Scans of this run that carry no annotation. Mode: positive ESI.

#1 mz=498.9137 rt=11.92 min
DOMINANT, > 60 % at m/z 226.952.
MINOR, 5–25 % at m/z 158.966, 254.289, 294.950, 339.155, 362.927, 455.314, 458.965, 495.345, 497.316.

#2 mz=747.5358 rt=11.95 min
DOMINANT, > 60 % at m/z 709.382.
MAJOR, 25–60 % at m/z 710.388, 711.379.
MINOR, 5–25 % at m/z 248.149, 293.113, 693.356, 745.515, 747.535.
TRACE, ≤ 5 % at m/z 421.240, 435.216.

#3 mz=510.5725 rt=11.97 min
DOMINANT, > 60 % at m/z 508.546.
MINOR, 5–25 % at m/z 226.263, 254.292, 255.290, 282.318, 441.298, 471.110, 475.325, 507.340, 507.801.

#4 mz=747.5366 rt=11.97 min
DOMINANT, > 60 % at m/z 709.380.
MAJOR, 25–60 % at m/z 710.388.
MINOR, 5–25 % at m/z 248.148, 435.207, 694.349, 711.375, 745.518, 745.582.
TRACE, ≤ 5 % at m/z 693.348, 712.389.

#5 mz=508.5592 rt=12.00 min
DOMINANT, > 60 % at m/z 158.107, 256.266, 371.965, 441.291, 442.308, 448.770, 469.378, 506.281, 506.366.
MAJOR, 25–60 % at m/z 310.196.

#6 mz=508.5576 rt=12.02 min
DOMINANT, > 60 % at m/z 254.281, 256.257, 282.319, 439.163, 441.294.
MAJOR, 25–60 % at m/z 226.254, 284.287, 391.298, 438.247, 476.794.

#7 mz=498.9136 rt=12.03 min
DOMINANT, > 60 % at m/z 226.951.
MINOR, 5–25 % at m/z 158.960, 181.026, 227.960, 228.949, 294.945, 362.927, 456.328, 496.379, 496.549.

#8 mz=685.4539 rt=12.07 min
DOMINANT, > 60 % at m/z 683.429.
MINOR, 5–25 % at m/z 122.098, 226.949, 235.142, 270.986, 278.966, 301.230, 567.498, 681.268, 683.579.

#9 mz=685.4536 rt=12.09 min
DOMINANT, > 60 % at m/z 683.433.
MINOR, 5–25 % at m/z 219.106, 226.959, 343.041, 617.449, 619.478, 619.544, 664.464, 682.508, 682.651.

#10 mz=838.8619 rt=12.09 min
DOMINANT, > 60 % at m/z 226.949.
MAJOR, 25–60 % at m/z 362.927, 702.872.
MINOR, 5–25 % at m/z 173.083, 185.142, 215.120, 430.910, 484.196, 634.866, 771.460.

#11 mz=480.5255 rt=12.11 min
DOMINANT, > 60 % at m/z 441.404.
MAJOR, 25–60 % at m/z 227.014, 419.339.
MINOR, 5–25 % at m/z 102.128, 207.258, 221.135, 413.711, 435.264, 442.236, 442.405.

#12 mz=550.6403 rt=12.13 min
DOMINANT, > 60 % at m/z 508.662.
MAJOR, 25–60 % at m/z 548.603, 548.730.
MINOR, 5–25 % at m/z 281.975, 377.193, 481.368, 509.671, 520.739, 547.551, 547.600.

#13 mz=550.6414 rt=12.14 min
DOMINANT, > 60 % at m/z 508.797.
MAJOR, 25–60 % at m/z 509.807, 547.739, 548.852.
MINOR, 5–25 % at m/z 173.162, 235.249, 322.385, 464.767, 481.482, 548.750.

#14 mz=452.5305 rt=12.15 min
DOMINANT, > 60 % at m/z 413.485.
MAJOR, 25–60 % at m/z 182.045, 189.098, 235.237, 337.332, 363.181, 385.366, 385.407, 402.468, 419.446.

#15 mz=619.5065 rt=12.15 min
DOMINANT, > 60 % at m/z 235.250.
MINOR, 5–25 % at m/z 108.136, 227.061, 236.252, 291.338, 292.346, 293.355, 573.770, 574.777, 617.774.

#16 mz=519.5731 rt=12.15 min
DOMINANT, > 60 % at m/z 171.140, 217.214, 246.278, 441.519, 453.022, 485.516.
MAJOR, 25–60 % at m/z 228.073, 367.280, 517.096, 517.811.

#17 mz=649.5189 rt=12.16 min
DOMINANT, > 60 % at m/z 235.250.
MAJOR, 25–60 % at m/z 207.205, 208.215, 211.168, 295.090, 319.379, 520.643, 575.713, 646.769, 647.860.

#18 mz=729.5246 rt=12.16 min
DOMINANT, > 60 % at m/z 248.273.
MAJOR, 25–60 % at m/z 433.415, 685.782, 686.784.
MINOR, 5–25 % at m/z 246.257, 249.274, 434.418, 451.439, 687.785, 727.823.

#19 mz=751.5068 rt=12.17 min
DOMINANT, > 60 % at m/z 473.428.
MAJOR, 25–60 % at m/z 270.267, 474.430.
MINOR, 5–25 % at m/z 271.258, 407.419, 409.435, 475.434, 709.731, 710.738, 749.909.

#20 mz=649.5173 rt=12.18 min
DOMINANT, > 60 % at m/z 519.629, 520.633.
MAJOR, 25–60 % at m/z 207.202, 227.068, 235.251.
MINOR, 5–25 % at m/z 244.061, 431.140, 448.137, 647.749, 647.845.

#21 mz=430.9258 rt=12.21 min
DOMINANT, > 60 % at m/z 227.011.
MINOR, 5–25 % at m/z 159.007, 177.158, 295.021, 312.379, 363.014, 429.285, 429.367, 429.421.
TRACE, ≤ 5 % at m/z 428.402.

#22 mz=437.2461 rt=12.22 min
DOMINANT, > 60 % at m/z 371.259, 422.495, 435.388.
MAJOR, 25–60 % at m/z 189.030, 227.010, 355.313, 357.238, 371.297, 379.454, 435.459.

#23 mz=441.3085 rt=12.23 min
DOMINANT, > 60 % at m/z 438.233, 438.507, 439.149, 439.236.
MAJOR, 25–60 % at m/z 128.069, 184.101, 230.074, 273.055, 315.162, 371.163.

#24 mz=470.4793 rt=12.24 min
DOMINANT, > 60 % at m/z 212.238.
MAJOR, 25–60 % at m/z 172.114.
MINOR, 5–25 % at m/z 116.050, 117.058, 191.189, 213.242, 275.995, 395.156, 428.361, 468.565.

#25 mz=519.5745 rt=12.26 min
DOMINANT, > 60 % at m/z 268.304, 517.379.
MAJOR, 25–60 % at m/z 240.266, 245.970, 255.156, 317.967, 335.208, 441.286, 485.303, 517.218.

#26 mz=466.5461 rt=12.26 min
DOMINANT, > 60 % at m/z 212.236.
MINOR, 5–25 % at m/z 125.132, 137.133, 228.234, 389.297, 393.195, 418.312, 463.290, 464.186, 464.288.

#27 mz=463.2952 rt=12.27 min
DOMINANT, > 60 % at m/z 421.346.
MAJOR, 25–60 % at m/z 439.362, 463.299.
MINOR, 5–25 % at m/z 226.951, 277.136, 410.206, 422.348, 428.752, 461.271, 461.431.

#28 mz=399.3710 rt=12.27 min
DOMINANT, > 60 % at m/z 129.985, 200.059, 283.268, 397.190, 397.277, 397.354.
MAJOR, 25–60 % at m/z 97.064, 109.065, 109.100, 282.314.

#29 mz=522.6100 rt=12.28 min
DOMINANT, > 60 % at m/z 480.510.
MAJOR, 25–60 % at m/z 270.318, 519.562, 520.562.
MINOR, 5–25 % at m/z 256.263, 268.295, 455.310, 465.507, 481.519, 520.320.

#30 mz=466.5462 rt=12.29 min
DOMINANT, > 60 % at m/z 212.236.
MAJOR, 25–60 % at m/z 464.302.
MINOR, 5–25 % at m/z 233.119, 243.936, 328.078, 329.134, 362.927, 382.023, 428.289, 431.438.

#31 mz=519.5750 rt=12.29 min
DOMINANT, > 60 % at m/z 240.271, 241.271, 517.356.
MAJOR, 25–60 % at m/z 123.126, 135.002, 198.100, 270.314, 297.216, 363.932, 501.404.

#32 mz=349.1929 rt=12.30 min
DOMINANT, > 60 % at m/z 140.105, 160.145, 347.159, 347.258.
MAJOR, 25–60 % at m/z 142.121, 176.111, 188.992, 277.127, 306.152, 347.208.

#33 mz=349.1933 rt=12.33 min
DOMINANT, > 60 % at m/z 347.245, 347.338.
MAJOR, 25–60 % at m/z 227.008, 233.170, 273.220, 291.295, 328.140, 345.313, 347.293, 347.394.

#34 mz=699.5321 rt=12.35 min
DOMINANT, > 60 % at m/z 227.007, 431.017.
MAJOR, 25–60 % at m/z 159.005, 311.363, 363.015, 499.021, 567.023, 611.577, 612.575.
MINOR, 5–25 % at m/z 697.604.

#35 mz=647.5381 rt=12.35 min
DOMINANT, > 60 % at m/z 207.150.
MAJOR, 25–60 % at m/z 177.165, 320.303, 645.713.
MINOR, 5–25 % at m/z 193.131, 235.188, 248.201, 319.298, 321.322, 645.694.

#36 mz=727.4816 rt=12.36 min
DOMINANT, > 60 % at m/z 685.594, 686.607.
MINOR, 5–25 % at m/z 227.016, 248.212, 315.277, 337.300, 401.396, 724.646, 725.705, 725.793.

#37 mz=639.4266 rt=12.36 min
DOMINANT, > 60 % at m/z 193.129, 273.209, 569.445.
MAJOR, 25–60 % at m/z 130.019, 194.127, 227.009, 255.299, 259.188, 283.332, 637.548.

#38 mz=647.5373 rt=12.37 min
DOMINANT, > 60 % at m/z 207.101.
MAJOR, 25–60 % at m/z 430.910, 645.487.
MINOR, 5–25 % at m/z 193.083, 235.132, 263.165, 303.231, 321.244, 362.926, 447.899.

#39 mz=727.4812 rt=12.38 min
DOMINANT, > 60 % at m/z 685.434.
MAJOR, 25–60 % at m/z 401.308, 686.443.
MINOR, 5–25 % at m/z 158.959, 226.958, 248.144, 426.352, 687.431, 695.880, 725.592.

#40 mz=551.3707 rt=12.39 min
DOMINANT, > 60 % at m/z 508.545.
MAJOR, 25–60 % at m/z 282.313, 492.561.
MINOR, 5–25 % at m/z 121.104, 298.320, 464.553, 481.261, 509.544, 548.320, 549.361.

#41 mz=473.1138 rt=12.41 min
DOMINANT, > 60 % at m/z 212.238.
MAJOR, 25–60 % at m/z 213.242, 471.100.
MINOR, 5–25 % at m/z 172.114, 270.972, 434.342, 459.276, 470.464, 471.466.
TRACE, ≤ 5 % at m/z 470.392.

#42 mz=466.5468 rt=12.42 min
DOMINANT, > 60 % at m/z 212.239.
MINOR, 5–25 % at m/z 141.131, 149.041, 242.287, 265.963, 312.084, 419.320, 421.162, 451.218, 464.808.

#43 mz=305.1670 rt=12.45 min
DOMINANT, > 60 % at m/z 303.182, 303.223, 303.259.
MAJOR, 25–60 % at m/z 130.018, 286.970, 289.165, 302.134, 303.155.

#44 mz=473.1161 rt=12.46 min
DOMINANT, > 60 % at m/z 471.223.
MAJOR, 25–60 % at m/z 159.000, 172.159, 227.010, 433.452, 471.423, 471.474, 471.519.
MINOR, 5–25 % at m/z 215.121, 337.238.

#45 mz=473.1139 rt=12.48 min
DOMINANT, > 60 % at m/z 471.222.
MAJOR, 25–60 % at m/z 116.083, 172.159, 433.449, 470.521, 471.531.
MINOR, 5–25 % at m/z 271.037, 405.219, 434.451, 471.473.

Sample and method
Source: Cyanobacteria
Mass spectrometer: maXis
Preparation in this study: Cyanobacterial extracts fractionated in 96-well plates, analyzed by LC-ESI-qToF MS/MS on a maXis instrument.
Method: LC-ESI-qToF MS/MS, maXis
Title: Cyanobacteria
